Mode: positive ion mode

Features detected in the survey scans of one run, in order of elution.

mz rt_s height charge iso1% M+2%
747.562 925 4.2e1 - - -
405.323 925 4.1e1 - - -
283.290 925 3.9e1 - - -
424.386 926 1.9e2 - - -
422.380 926 1.6e2 - - -
529.445 926 1.5e2 - - -
408.367 926 1.2e2 - - -
556.587 926 9.0e1 - - -
663.656 926 8.1e1 - - -
702.687 926 7.6e1 - - -
570.605 926 7.4e1 - - -
313.910 926 7.3e1 - - -
339.278 926 6.0e1 - - -
241.891 926 5.4e1 - - -
790.589 926 4.8e1 - - -
378.328 926 4.2e1 - - -
617.580 926 1.6e2 - - -
543.477 926 1.3e2 - - -
794.580 926 1.1e2 - - -
113.971 926 6.8e1 - - -
371.322 926 6.5e1 - - -
400.399 926 5.8e1 - - -
429.434 926 4.9e1 - - -
660.640 927 1.8e2 - - -
609.616 927 1.7e2 - - -
391.297 927 1.3e2 - - -
599.540 927 1.3e2 - - -
445.340 927 1.2e2 - - -
596.513 927 1.0e2 - - -
443.342 927 8.7e1 - - -
381.336 927 5.0e1 - - -
375.282 927 4.8e1 - - -
713.654 927 4.2e1 - - -
354.936 927 3.8e1 - - -
396.352 927 1.2e2 - - -
432.362 927 7.2e1 - - -
472.385 927 6.9e1 - - -
780.540 927 3.7e1 - - -
451.408 928 1.8e2 - - -
514.444 928 1.6e2 - - -
